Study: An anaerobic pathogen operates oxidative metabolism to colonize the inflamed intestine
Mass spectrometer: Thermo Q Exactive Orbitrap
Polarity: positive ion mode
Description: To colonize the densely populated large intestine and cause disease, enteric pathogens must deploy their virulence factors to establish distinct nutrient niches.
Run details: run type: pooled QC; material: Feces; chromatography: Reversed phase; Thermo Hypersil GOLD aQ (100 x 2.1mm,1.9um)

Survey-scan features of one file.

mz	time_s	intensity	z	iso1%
377.166	63	1.6e6	-	-
252.108	63	1.6e6	-	-
360.224	63	1.5e6	-	-
376.146	63	1.5e6	-	-
74.060	63	1.4e6	-	-
462.181	63	1.2e6	-	-
277.122	63	1.1e6	-	-
188.067	63	1.1e6	-	-
624.234	63	9.3e5	-	-
273.156	63	8.8e5	-	-
201.098	63	8.1e5	-	-
287.135	63	3.3e6	-	-
264.119	63	2.4e6	-	-
278.153	63	1.9e6	-	-
159.113	63	1.8e6	-	-
157.061	63	1.7e6	-	-
189.087	63	1.6e6	-	-
258.110	63	1.6e6	-	-
328.106	63	1.5e6	-	-
244.129	63	1.4e6	-	-
174.118	63	1.4e6	-	-
247.140	63	1.3e6	-	-
179.116	63	1.0e6	-	-
129.066	63	9.6e5	-	-
109.028	63	9.5e5	-	-
402.161	63	9.3e5	-	-
446.187	63	8.5e5	-	-
445.240	63	8.5e5	-	-
231.145	64	5.3e6	1	11
374.165	64	3.3e6	-	-
218.114	64	2.5e6	-	-
94.065	64	1.3e6	-	-
281.080	64	1.3e6	-	-
183.086	64	1.0e6	-	-
163.060	64	9.6e5	-	-
487.166	64	8.2e5	-	-
228.122	64	7.8e5	-	-
276.119	64	8.4e6	-	-
175.071	64	6.0e6	-	-
246.108	64	5.0e6	1	11
88.076	64	4.2e6	-	-
249.072	64	3.5e6	1	15
221.113	64	2.1e6	-	-
335.064	64	2.0e6	-	-
325.113	64	2.0e6	-	-
138.055	64	1.9e6	-	-
133.074	64	1.9e6	-	-
347.229	64	1.8e6	-	-
195.086	64	1.5e6	-	-
303.203	64	1.5e6	-	-
192.087	64	1.4e6	-	-
434.187	64	1.3e6	-	-
214.130	64	1.1e6	-	-
494.209	64	1.0e6	-	-
145.050	64	9.8e5	-	-
343.123	64	9.7e5	-	-
113.071	64	9.1e5	-	-
167.110	64	9.0e5	-	-
505.176	64	8.9e5	-	-
208.653	64	8.3e5	-	-
360.150	64	8.6e6	1	18
162.076	64	3.7e6	-	-
202.071	64	3.4e6	-	-
301.150	64	2.4e6	-	-
249.156	64	2.2e6	-	-
244.079	64	1.8e6	-	-
245.136	64	1.8e6	-	-
212.113	64	1.6e6	-	-
363.114	64	1.3e6	-	-
144.066	64	1.1e6	-	-
278.098	64	1.1e6	-	-
261.108	64	1.0e6	-	-
145.108	64	9.4e5	-	-
460.166	64	9.4e5	-	-
252.144	64	9.2e5	-	-
127.050	64	8.9e5	-	-
339.140	64	8.8e5	-	-
359.167	64	8.8e5	-	-
353.155	64	7.9e5	-	-
235.092	65	7.3e6	1	12
269.113	65	7.2e6	1	12
176.092	65	6.8e6	-	-
147.121	65	6.1e6	-	-
70.065	65	4.4e6	-	-
369.150	65	3.3e6	1	20
184.064	65	3.3e6	-	-
310.113	65	3.3e6	1	14
319.125	65	3.0e6	-	-
123.055	65	2.9e6	-	-
249.108	65	2.1e6	-	-
359.156	65	2.0e6	-	-
220.082	65	1.8e6	-	-
245.113	65	1.7e6	-	-
351.176	65	1.5e6	-	-
335.156	65	1.5e6	-	-
375.224	65	1.3e6	-	-
306.093	65	1.2e6	-	-
218.125	65	1.2e6	-	-
685.259	65	1.1e6	-	-
190.119	65	9.1e5	-	-
369.213	65	8.2e5	-	-
222.097	65	5.4e6	1	10
191.103	65	4.9e6	1	10
171.076	65	3.8e6	-	-
377.130	65	3.6e6	-	-
320.145	65	2.7e6	-	-
143.082	65	2.3e6	-	-
186.076	65	2.1e6	-	-
173.042	65	1.9e6	-	-
174.113	65	1.8e6	-	-
310.176	65	1.6e6	-	-
329.157	65	1.5e6	-	-
260.124	65	1.5e6	-	-
206.152	65	1.4e6	-	-
172.072	65	1.4e6	-	-
406.157	65	1.4e6	-	-
364.098	65	1.3e6	-	-
85.029	65	1.2e6	-	-
97.029	65	1.2e6	-	-
127.039	65	1.0e6	-	-
322.143	65	9.3e5	-	-
390.162	65	8.1e5	-	-
300.129	65	8.0e5	-	-
462.219	65	7.8e5	-	-
219.098	65	4.1e6	-	-
357.151	65	1.9e6	-	-
330.140	65	1.8e6	-	-
767.256	65	9.5e5	-	-
160.097	65	4.4e6	1	8
198.087	65	2.5e6	-	-
337.160	65	1.8e6	-	-
313.114	65	1.8e6	-	-
259.092	65	8.4e5	-	-
203.610	65	8.2e5	-	-
373.172	65	8.1e5	-	-
200.103	65	8.0e5	-	-
292.114	66	6.4e6	-	-
134.118	66	5.2e6	-	-
350.119	66	4.9e6	-	-
238.038	66	4.3e6	1	9
201.087	66	1.8e6	-	-
318.129	66	1.5e6	-	-
72.081	66	1.5e6	-	-
322.124	66	1.2e6	-	-
492.193	66	9.6e5	-	-
330.117	66	9.5e5	2	33
150.078	66	9.4e5	-	-
112.050	66	8.5e6	1	5
140.071	66	5.1e6	-	-
314.109	66	4.9e6	1	14
138.055	66	3.6e6	-	-
175.108	66	3.1e6	-	-
190.144	66	1.9e6	-	-
258.145	66	1.7e6	-	-
508.225	66	1.3e6	-	-
236.149	66	1.1e6	-	-
238.155	66	1.1e6	-	-
140.082	66	1.1e6	-	-
228.050	66	1.1e6	-	-
211.071	66	8.7e5	-	-
191.048	66	8.5e5	-	-
436.167	66	8.4e5	-	-
170.081	66	7.9e5	-	-
349.135	66	4.7e6	1	15
173.092	66	1.5e6	-	-
200.139	66	1.2e6	-	-
246.061	66	1.2e6	-	-
487.178	66	1.2e6	-	-
232.129	66	9.5e5	-	-
222.054	66	9.0e5	-	-
356.181	66	8.2e5	-	-
339.176	66	6.3e6	1	16
242.113	66	2.9e6	1	12
144.102	66	2.6e6	-	-
114.091	66	2.3e6	-	-
217.118	66	1.8e6	-	-
128.070	66	1.4e6	-	-
188.121	66	1.2e6	-	-
448.167	66	1.0e6	-	-
305.145	66	1.0e6	-	-
301.143	66	1.0e6	-	-
375.235	66	8.7e5	-	-
242.102	66	8.6e5	-	-
216.098	67	2.5e6	-	-
176.128	67	2.0e6	-	-
83.050	67	2.0e6	-	-
154.050	67	1.7e6	-	-
187.071	67	1.6e6	-	-
622.255	67	1.5e6	1	34
334.161	67	1.3e6	-	-
278.123	67	1.2e6	-	-
206.165	67	1.2e6	-	-
344.156	67	9.6e5	-	-
116.107	67	8.8e5	-	-
124.039	67	5.3e6	-	-
212.103	67	3.9e6	1	13
391.146	67	2.8e6	-	-
383.229	67	2.6e6	-	-
255.145	67	1.7e6	-	-
170.092	67	1.5e6	-	-
